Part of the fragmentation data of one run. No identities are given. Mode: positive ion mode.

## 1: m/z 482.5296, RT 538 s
85.0329 8
97.1005 9
132.1010 8
134.0570 8
134.0985 8
159.0868 8
163.1130 13
176.1123 10
201.1652 10
206.1185 10
233.1538 8
236.1279 50
254.2846 10
259.1613 8
276.1349 9
283.3175 10
303.1131 9
366.3120 14
380.3709 8
464.5177 15
480.5452 66
482.5294 100

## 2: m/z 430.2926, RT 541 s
86.0947 17
93.0689 16
118.1081 27
121.0994 14
133.1004 14
142.0487 17
167.0672 28
175.0009 18
209.0772 14
221.1532 18
223.1026 15
229.0111 14
256.1748 13
262.1107 13
281.2420 15
283.3093 15
311.2967 16
318.1679 39
387.2953 15
387.3615 14
421.7831 16
430.2927 100

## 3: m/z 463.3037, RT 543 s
72.0043 8
99.0159 11
106.0539 8
109.1004 12
121.0668 9
121.1040 8
132.1058 10
153.0553 8
163.0732 8
177.1561 8
179.0742 12
181.0510 9
207.0687 8
225.1593 9
239.0510 9
270.3328 8
324.2914 10
351.1767 19
412.8422 8
421.3194 8
461.3321 13
463.3032 100

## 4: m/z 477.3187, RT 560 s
91.0532 38
109.0969 38
118.0865 38
124.0839 39
149.0267 39
159.0803 66
161.0965 37
185.0767 38
194.1334 36
247.1440 44
256.2004 44
261.1848 37
283.2258 38
291.1860 46
303.1757 38
305.2386 40
365.1912 70
372.3848 36
390.3529 48
437.3477 79
475.3087 47
477.3234 100

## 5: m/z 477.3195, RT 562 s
118.0952 45
147.1158 41
151.0824 38
155.0908 37
159.1193 36
160.0914 49
171.1073 39
183.0891 35
185.1308 36
201.0488 40
251.0499 38
305.2073 38
313.1598 36
314.2926 42
320.2018 36
332.1453 42
332.2902 37
363.1748 55
387.3269 39
399.1402 40
433.3251 82
477.3163 100

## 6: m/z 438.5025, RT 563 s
91.0531 11
112.1115 10
121.1214 14
149.0948 11
173.0370 13
181.0480 11
181.1764 10
184.0722 21
186.2190 10
197.1304 12
218.0927 12
243.2905 15
280.3064 12
281.3057 12
294.3220 17
294.3527 11
295.3016 10
347.2574 11
422.3185 12
422.4370 11
436.4007 11
438.5033 100

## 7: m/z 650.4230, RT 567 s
121.0665 18
128.1038 21
211.7542 17
233.1751 16
252.2686 30
260.1704 17
262.2539 25
264.1291 27
264.2701 89
265.2712 62
282.2769 34
294.1703 17
326.1548 18
352.1839 18
438.2786 19
538.2921 21
568.4221 26
569.4196 35
590.3609 17
590.4011 41
591.4066 21
650.4235 100

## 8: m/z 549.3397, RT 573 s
133.0642 4
161.0578 17
162.0624 6
179.0701 8
183.0671 4
185.0835 9
189.0517 6
197.0766 6
207.0645 16
225.0755 49
225.1203 4
226.0789 7
281.1345 8
377.1923 16
433.2572 6
437.2155 16
438.2156 5
439.2325 7
489.3173 24
490.3222 8
532.5427 6
549.3403 100

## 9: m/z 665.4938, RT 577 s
89.0591 11
121.0631 12
137.1357 11
240.1164 10
252.2669 15
264.2681 49
265.2679 15
287.2341 10
292.3020 12
305.2176 11
313.2819 11
327.1933 11
353.2286 14
409.2543 28
410.2522 11
618.6090 12
648.5165 13
649.5257 17
662.4245 17
663.4077 44
663.4508 16
665.4966 100

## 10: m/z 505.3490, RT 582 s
83.0846 16
95.0895 14
99.0810 14
124.0848 13
125.0876 13
129.0685 13
133.0675 13
134.0547 14
177.0923 14
184.0806 14
255.2878 14
268.2575 13
281.0945 21
310.3121 13
313.2763 15
391.2065 15
393.2241 35
457.2396 14
503.2403 14
503.3294 26
503.3605 18
505.3490 100

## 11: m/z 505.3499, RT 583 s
125.0024 16
135.0788 17
139.0747 17
149.1336 16
163.1493 19
187.0997 19
205.8034 21
254.1588 19
256.2682 30
265.2743 16
284.2989 26
294.2809 16
313.1767 21
316.3118 16
393.2230 24
394.2271 26
445.7227 18
463.3486 18
502.3988 18
503.3280 24
503.4254 32
505.3493 100

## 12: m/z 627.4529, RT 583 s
118.0910 13
125.1324 11
184.0716 14
211.0955 13
219.1027 13
225.0423 12
238.1106 13
248.1301 34
266.1389 100
275.1637 18
285.0111 25
286.0105 13
306.1362 16
308.1500 23
331.2279 13
355.0701 28
356.0699 13
364.2100 16
371.0996 21
456.2969 11
463.3062 28
569.4107 13

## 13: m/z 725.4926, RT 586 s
101.0699 35
184.0721 44
227.2002 24
288.1567 19
295.1653 28
300.1612 35
306.1683 75
318.1714 44
324.1778 29
328.1485 24
337.1755 24
346.1628 100
347.1678 29
364.1758 50
366.1893 39
402.2247 24
420.2368 42
476.2942 20
477.3059 26
545.4437 27
663.4913 35
668.4932 23

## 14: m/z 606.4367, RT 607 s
149.0979 15
184.0755 18
189.1278 15
190.1203 16
217.1226 29
235.1334 31
258.1497 84
259.1547 21
276.1598 100
277.1624 39
294.1723 17
322.1646 77
336.1815 59
337.1819 18
364.1741 44
382.1873 22
434.2870 51
435.2962 19
494.3076 18
603.4564 16
604.5798 15
606.4365 78

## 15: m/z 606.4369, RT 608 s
184.0776 7
190.1229 14
217.1202 43
218.1240 9
234.1481 9
235.1342 27
236.1345 11
258.1490 42
276.1598 100
277.1627 31
294.1700 13
304.1534 10
322.1658 39
323.1670 14
336.1813 43
364.1745 24
382.1886 12
434.2894 45
494.3093 16
495.3133 8
604.5798 11
606.4365 67

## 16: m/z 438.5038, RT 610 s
84.0825 3
85.0826 4
86.0977 4
93.0699 4
99.0397 4
109.1024 8
122.1102 3
123.1293 4
127.1451 3
132.0876 4
148.0796 3
186.2172 4
213.7639 3
214.2584 3
226.2583 4
240.2687 7
242.2804 6
243.2938 4
294.1927 5
296.1324 4
435.3676 4
438.5034 100

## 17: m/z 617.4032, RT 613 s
125.1000 11
132.1010 11
136.0901 10
166.1205 13
178.8160 11
211.1299 10
233.0780 11
250.2441 11
264.2730 15
291.2299 11
309.1649 10
320.2584 10
325.2043 11
333.1892 11
345.2226 12
432.2285 11
504.4453 10
505.2738 17
506.2808 11
606.4725 11
615.4802 44
617.4012 100

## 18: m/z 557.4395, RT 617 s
105.0776 4
145.1048 4
162.9868 4
175.1168 5
259.1777 4
270.2769 10
288.2965 4
308.3481 4
311.2929 8
320.3192 4
324.3270 4
342.3445 4
356.3320 4
367.0568 4
508.3151 4
518.3946 5
526.2174 4
540.5682 4
554.5634 10
555.4603 4
555.5609 10
557.4388 100

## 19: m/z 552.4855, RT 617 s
118.0888 9
132.1035 7
133.0831 10
143.0932 7
147.0870 6
195.1762 6
244.8774 7
254.2839 7
264.2746 12
270.2787 24
271.2808 10
282.3128 8
298.3193 8
311.2954 13
349.3682 7
465.5150 14
492.5570 12
509.3131 12
509.3853 8
550.4115 7
550.5500 8
550.6283 100

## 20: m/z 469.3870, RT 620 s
85.0990 1
86.0589 1
95.0854 1
172.1151 1
196.9017 1
240.2702 1
242.2820 2
254.2467 3
254.2863 1
255.2581 1
267.2788 1
270.2800 1
282.3300 1
283.7479 1
295.9508 1
325.1508 1
325.3515 1
399.3428 1
423.2645 1
466.5339 29
467.5380 17
469.3880 100

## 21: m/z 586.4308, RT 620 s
161.0602 38
163.0740 55
167.0717 44
181.0501 80
181.0888 38
191.0740 28
193.0510 21
207.0645 51
208.0662 30
209.0801 77
210.0944 23
211.0588 32
213.0772 100
225.0726 28
229.0733 26
235.0610 40
253.0713 86
263.1278 22
269.1373 30
281.1412 33
309.1336 40
584.6139 23

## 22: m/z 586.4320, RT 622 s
83.0884 15
149.0582 19
153.0527 18
163.0758 27
167.0657 20
179.0714 16
181.0495 40
181.0812 32
182.0540 22
193.0492 20
195.0626 16
207.0655 14
209.0808 32
211.0580 27
213.0759 100
214.0769 19
220.1797 13
235.0581 36
253.0708 53
263.1318 13
267.1169 15
584.6186 25

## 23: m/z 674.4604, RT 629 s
121.0666 16
187.0832 15
251.0916 17
266.1429 17
280.1630 29
293.1716 69
294.1332 48
294.1751 23
297.1042 16
306.2098 22
312.1433 23
313.1531 19
335.2183 26
421.2545 20
477.3200 28
533.3840 17
562.3184 28
611.4707 16
656.4745 16
672.4806 30
672.5310 19
674.4592 100

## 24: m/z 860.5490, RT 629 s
137.1309 9
184.0728 27
268.0364 8
283.9977 10
303.1409 8
333.1893 10
376.1678 8
378.1893 13
415.1700 9
417.2435 7
418.1842 8
445.1935 9
494.5596 10
527.3001 12
585.3074 7
604.3793 8
800.5315 10
857.5886 9
858.5356 22
858.6038 10
858.6395 10
860.5466 100

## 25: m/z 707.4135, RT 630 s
95.0876 7
99.1147 5
184.0728 100
185.0777 16
225.1262 6
247.2064 9
248.9409 6
290.1455 6
308.1498 11
364.2551 7
454.4855 6
551.3185 5
563.5140 7
565.5567 6
703.5482 6
704.4561 10
704.5206 8
705.4727 13
705.5060 6
705.5955 6
705.6472 9
707.4075 41

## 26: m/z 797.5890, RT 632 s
124.0897 11
132.1007 47
162.9576 13
184.0736 100
247.2446 13
252.2646 12
264.2716 40
269.1037 17
308.1472 17
309.1546 18
325.1635 15
351.1050 16
356.3561 12
409.2404 12
525.3646 13
602.5899 28
603.5935 11
620.6002 19
652.5306 21
653.5466 12
659.5891 16
782.6489 13

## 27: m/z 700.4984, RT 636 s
93.8790 10
116.0697 26
118.0856 59
119.0895 9
124.0877 18
125.0747 9
151.0740 9
169.0484 9
184.0745 78
185.0923 11
189.0509 9
207.0632 36
225.0744 100
226.0791 16
277.1559 10
281.1369 14
337.2672 11
339.2913 11
340.2060 9
411.2699 23
571.1620 10
698.5428 9

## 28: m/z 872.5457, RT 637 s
184.0731 15
208.1246 4
326.1768 5
334.1773 4
335.1521 4
347.1708 4
390.1863 8
391.1964 6
391.2790 5
419.3605 4
464.2602 7
507.2695 5
521.3223 5
605.4040 7
689.9846 4
760.4332 5
793.5833 4
812.5225 9
813.5515 5
869.6036 4
870.5792 5
872.5460 100

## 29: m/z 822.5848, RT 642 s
97.1025 10
98.9822 11
111.1160 9
117.0993 9
184.0732 100
185.0750 13
186.0806 9
231.8688 10
233.1783 10
283.2793 9
345.4001 10
346.1649 10
364.1718 17
374.1607 9
390.2311 10
645.6036 9
807.6508 10
819.5219 27
819.5859 11
819.6601 17
820.5302 31
820.5897 18

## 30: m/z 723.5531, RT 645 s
104.1088 6
144.1130 6
184.0740 100
185.0762 15
246.1488 5
256.1348 6
292.1601 6
302.1415 5
320.1509 43
321.1513 6
336.1460 7
394.2291 6
395.2283 6
549.3376 5
605.5691 5
685.4137 6
720.4820 6
720.5966 12
720.6401 8
721.4906 8
721.5853 15
723.5527 11

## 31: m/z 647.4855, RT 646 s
95.0865 5
109.1054 6
133.1040 6
210.0832 6
217.1282 5
252.2699 13
253.2739 7
264.2691 100
265.2730 21
280.2591 8
282.2787 8
313.2680 7
335.2162 6
382.2607 7
383.4097 5
391.2435 7
423.1958 6
525.4797 6
630.5052 5
644.4627 5
645.4827 9
647.4791 37

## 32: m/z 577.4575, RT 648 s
91.0815 13
96.0574 19
121.0667 13
179.1751 12
189.0861 12
199.1150 12
247.1801 100
248.1827 34
264.2687 14
265.1897 14
277.0807 12
284.2862 12
291.2256 12
299.3137 14
313.2763 30
322.2146 17
339.2283 79
439.4038 12
492.5586 12
559.4380 14
575.4246 18
577.4572 82

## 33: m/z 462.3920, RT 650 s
97.1046 66
109.1053 71
111.1182 59
118.0838 59
121.0615 71
131.0910 79
132.1149 58
138.1059 79
141.1264 71
162.0922 77
223.1682 66
242.2406 66
242.2851 100
254.2920 64
256.3025 73
271.7202 72
359.3290 68
376.3504 60
406.3450 71
416.2801 68
420.3493 88
422.2124 60

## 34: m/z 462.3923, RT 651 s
53.0417 32
109.1033 36
111.1350 33
125.0847 32
133.0995 33
135.1159 32
154.0851 28
169.1578 27
175.1564 30
179.1408 34
214.2555 35
220.2795 41
221.1241 27
338.3476 28
390.4792 29
417.3723 33
419.3927 28
420.3510 62
435.0484 28
448.3498 32
460.3021 28
462.3901 100

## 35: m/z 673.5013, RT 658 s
83.0847 8
89.0591 7
119.0866 6
139.0816 7
175.1035 7
182.0549 8
226.0846 7
253.0738 10
254.0673 11
265.2741 7
280.1597 7
282.2831 6
335.2218 18
336.2330 7
406.7210 7
439.3161 7
495.6576 7
670.6412 11
671.4277 10
671.4843 18
671.6049 7
673.5025 100

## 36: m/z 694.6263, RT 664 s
102.0733 10
107.0839 17
109.1031 9
111.0908 10
123.0850 9
188.1396 9
243.0743 9
251.1632 9
275.1252 9
309.2873 14
322.2502 10
335.1934 9
341.3089 20
350.7254 10
366.2382 10
383.2302 9
391.2519 9
652.5841 11
691.5146 10
692.5222 16
692.6216 11
694.6324 100

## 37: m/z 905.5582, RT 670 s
133.0901 13
135.1274 12
146.1147 16
165.1180 14
185.0770 12
277.6968 13
284.2274 14
367.1422 12
408.1945 12
479.2626 16
480.2705 15
525.2790 13
626.4866 14
835.5299 14
842.4161 12
845.5223 15
846.5577 15
901.5974 24
902.4299 12
902.5936 64
903.6056 19
905.5594 100

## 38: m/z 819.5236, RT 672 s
95.0839 5
126.0023 6
161.1169 6
184.0733 100
185.0784 11
272.8094 6
287.1908 6
295.2984 5
323.1121 20
333.1650 5
343.1491 6
389.2114 5
453.2446 8
454.2575 6
647.3654 5
754.5212 5
759.5038 9
761.5148 5
816.5596 25
817.5604 17
817.6865 5
819.5229 72

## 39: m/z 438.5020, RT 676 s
109.1030 16
123.0783 21
134.8269 13
144.0792 14
158.1555 12
185.0739 13
193.2037 12
213.1711 14
252.2101 14
261.2585 14
266.1521 13
273.2489 16
284.2904 13
288.2051 14
292.2179 12
353.2949 16
359.8411 13
381.3758 15
387.3696 12
418.3404 13
422.4569 12
438.4985 100

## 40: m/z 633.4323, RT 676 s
183.1051 4
195.0629 7
207.0996 6
223.0593 6
241.0702 5
250.2516 5
252.2670 6
264.2684 31
277.2136 7
282.2805 10
283.2813 4
296.1250 6
297.1327 8
409.1823 6
521.3105 9
522.3114 8
523.3224 8
614.4809 6
630.5419 4
630.5844 5
631.4933 7
633.4329 100

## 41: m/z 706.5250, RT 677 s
184.0744 40
237.1133 7
264.2715 7
323.2918 12
324.1390 13
326.1610 8
352.1425 7
376.2496 14
464.2565 9
482.2779 13
482.3257 9
483.2766 7
494.5544 10
550.3915 8
591.3893 10
594.3983 58
595.4023 26
606.5479 7
702.5139 13
703.5115 63
704.5125 40
706.5222 100

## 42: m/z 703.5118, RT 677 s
184.0733 26
201.2572 5
209.0831 5
264.2673 26
265.2719 12
282.2796 5
324.1429 6
431.2467 6
438.2791 7
482.2738 14
483.2823 5
490.4995 5
504.5075 6
520.5156 10
589.3815 8
591.3932 6
594.3991 18
595.4001 9
605.5421 7
700.4932 5
701.5082 100
703.5114 67

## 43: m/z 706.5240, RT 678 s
93.0747 10
131.0681 10
183.8670 10
184.0733 52
231.1216 11
288.1297 14
306.1329 22
436.2843 10
482.2751 17
565.5418 11
576.3860 14
591.3834 14
592.3792 20
592.4117 11
594.4009 52
595.4086 20
605.5552 12
622.5460 11
702.5118 19
703.5129 85
704.5171 46
706.5264 100

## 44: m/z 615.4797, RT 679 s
150.1109 11
175.1573 11
177.0879 100
193.1176 49
197.0800 16
210.0827 12
223.0593 18
237.1102 11
239.0548 12
241.0702 16
309.2039 15
315.1422 11
336.9442 12
337.2318 50
338.1932 11
338.2356 14
339.2945 12
469.3585 12
497.3698 13
571.5055 11
613.3260 11
613.5172 13

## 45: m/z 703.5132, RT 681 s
121.1017 9
168.1044 9
184.0729 39
219.1801 9
264.2670 11
265.2801 11
323.2959 15
324.2947 9
337.2742 8
482.2815 15
505.3236 9
537.5820 9
562.5223 9
565.5485 9
566.5605 10
592.3919 10
594.4007 35
605.5465 10
700.5105 9
701.4281 16
701.5050 52
703.5108 100

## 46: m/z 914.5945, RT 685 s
227.2082 10
252.7626 11
271.1726 12
283.2654 12
308.2180 11
313.1618 11
321.1551 9
323.1112 12
337.1410 12
348.1943 14
363.1401 12
363.1742 10
370.1626 12
423.1635 10
436.1947 11
475.2539 15
490.3341 10
593.8840 10
894.6916 10
911.6628 15
912.6219 10
914.5944 100

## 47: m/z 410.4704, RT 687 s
86.0588 13
86.0994 11
121.8553 11
123.1203 11
125.0023 11
134.0637 11
144.1413 11
165.0896 12
179.1059 12
186.2224 11
191.1453 10
214.2609 12
216.2645 10
258.2793 12
259.1775 10
264.2681 11
325.2755 11
331.2952 12
354.1474 11
397.0935 11
399.9394 12
410.4730 100

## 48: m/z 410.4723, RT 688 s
93.0672 12
95.0829 13
96.0809 14
97.0982 13
124.9958 16
158.1508 13
161.0740 12
167.1677 13
177.0874 12
214.2540 18
228.2300 13
236.1108 14
253.2724 14
265.2550 14
287.2716 14
304.2811 12
349.2347 13
349.3462 13
367.1790 13
392.3313 14
408.3610 13
410.4718 100

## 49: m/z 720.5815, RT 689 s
97.1046 7
125.0002 9
133.0878 5
149.9456 5
184.0737 100
185.0765 12
186.0751 8
284.0396 5
291.1172 6
334.1227 6
336.1406 5
336.2225 7
460.3104 5
551.3300 5
556.5305 7
576.4980 7
577.5276 8
578.5215 6
579.5355 11
656.6232 5
716.5051 6
718.5114 9

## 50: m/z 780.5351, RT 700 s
91.0511 14
116.0697 29
116.1268 13
118.0860 43
123.0902 19
124.0834 17
184.0712 100
304.1974 13
385.3029 12
495.2749 17
551.3265 68
552.3399 37
597.4820 25
607.3903 78
608.4016 28
609.3924 18
663.4522 91
664.4536 57
721.4854 12
723.5085 16
776.5232 21
777.5442 15

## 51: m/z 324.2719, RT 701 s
97.0672 13
99.0145 29
109.1031 13
112.0230 14
119.0692 14
123.1137 11
133.1060 13
135.0833 12
139.0746 10
142.0629 13
145.0615 13
183.1212 14
186.2208 15
192.0754 11
241.1247 11
243.2499 11
249.1134 11
280.3061 11
281.3054 13
295.1066 13
322.3197 14
324.2713 100

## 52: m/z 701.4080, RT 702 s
115.1117 14
133.0832 14
164.0112 13
184.0727 43
253.0690 21
265.2615 13
266.2790 11
319.1855 15
327.1434 12
349.2347 14
370.2592 14
421.3389 11
447.3189 13
591.3826 18
603.5440 11
605.4655 13
607.3930 13
635.5292 12
698.4766 33
698.5143 18
699.6154 15
701.4070 100

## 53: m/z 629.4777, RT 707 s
95.0976 14
105.0687 14
149.0611 13
149.0853 14
151.1555 13
185.0808 15
195.0674 21
196.0830 15
197.0668 14
213.0759 67
214.0792 20
231.0891 20
243.2103 13
253.0671 14
262.2273 14
264.2692 16
317.2094 19
337.2299 13
375.2643 16
392.4184 13
399.3834 14
629.4783 100

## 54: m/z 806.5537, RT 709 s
86.0945 16
101.0724 26
140.0831 12
140.1022 14
141.1041 14
143.0800 71
144.0818 13
144.1127 29
145.0818 10
146.9787 17
148.0847 17
184.0742 100
184.1180 11
185.0777 22
324.1444 10
334.1673 12
604.5263 9
625.5023 19
661.6179 9
662.6044 15
749.5013 9
750.4978 14

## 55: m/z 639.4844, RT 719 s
117.0887 7
151.0746 12
155.0736 7
161.0538 8
179.0723 19
193.0962 7
197.0820 10
201.1787 7
207.0669 27
211.0572 13
225.0767 100
226.0804 8
227.0787 8
253.0686 7
255.2281 10
264.2697 29
265.2718 9
282.2744 11
291.1593 11
313.2836 9
339.2889 11
619.6295 7

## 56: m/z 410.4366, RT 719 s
115.0734 59
135.0858 55
158.1558 94
177.1668 54
184.0768 100
208.1342 67
215.2604 60
228.2301 55
242.2899 82
252.2674 63
256.2644 66
264.2769 63
266.2856 67
268.2321 61
281.2992 54
294.3120 55
302.1490 62
306.3165 68
326.1448 54
362.3424 57
407.8051 56
410.4314 87

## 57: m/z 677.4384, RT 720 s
439.2039 10
495.2676 72
496.2695 10
551.3282 97
552.3322 24
607.3912 100
608.3932 26
663.4547 79
664.4576 25
677.4427 6

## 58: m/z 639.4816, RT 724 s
47.9618 4
133.0647 7
137.0634 4
151.0755 13
161.0603 4
179.0704 19
190.1205 4
197.0805 11
207.0662 23
225.0751 100
226.0786 15
227.0836 4
227.1138 3
243.0863 13
264.1238 5
264.2664 9
283.2820 4
308.3230 3
313.2817 3
639.4890 3

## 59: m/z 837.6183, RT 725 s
116.0743 6
164.0287 7
184.0731 23
259.1389 7
291.2129 5
291.2366 6
300.1575 8
301.1581 9
315.2233 5
318.1686 10
328.1559 8
346.1650 100
346.2310 6
347.1681 15
364.1740 86
365.1790 20
476.3018 20
536.3127 6
833.5309 6
834.5399 5
834.6068 6
835.5483 7

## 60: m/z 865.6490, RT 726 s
104.1058 16
204.0986 19
226.1056 16
226.1384 18
233.1813 16
275.1549 20
328.1471 17
346.1659 100
347.1649 33
364.1774 57
365.1735 16
366.1774 28
391.2684 15
476.2968 29
536.3166 19
537.3483 17
551.9643 17
560.3178 19
633.5907 15
761.6516 15
762.6117 16
865.6417 23

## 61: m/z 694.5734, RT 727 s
102.0612 50
119.0843 41
124.0894 47
147.0939 49
156.0823 42
175.1026 54
284.1931 41
292.2959 100
341.3087 58
351.2539 48
391.3545 51
410.3892 44
526.2302 42
536.5355 41
608.3937 52
632.6146 52
652.5822 62
673.5435 43
691.4453 51
691.5002 60
691.5729 47
692.6176 66

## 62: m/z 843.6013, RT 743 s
99.0870 10
110.0602 12
119.1017 12
177.0950 14
184.0708 10
207.1227 13
219.0622 13
231.2063 12
232.1351 10
264.0451 11
264.2745 14
293.1089 10
331.1640 11
346.1610 19
364.1888 12
548.4111 10
575.5234 10
607.5499 10
762.6102 15
784.5831 24
840.6487 20
843.6046 100

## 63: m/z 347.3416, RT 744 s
107.0860 12
108.0675 10
122.0851 21
123.0410 11
123.0929 42
125.1091 15
135.0928 10
136.0949 10
137.0939 11
146.1120 11
148.0819 12
148.1279 10
187.1459 11
190.1629 12
206.1543 12
235.1739 10
248.1545 10
275.1023 10
292.2420 14
332.3251 15
345.2895 10
347.3422 100

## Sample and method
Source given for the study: Homo sapiens
Instrument: maXis
Study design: Co-cultures of cystic fibrosis sputum samples with fermented food samples were grown in the WinCF system. Designs include fermented foods alone, sputum alone, sputum with food, and fermented foods at varying pH.
Material: fermented food
Food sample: FF5
Dataset: CF Sputum vs. Food
Accession: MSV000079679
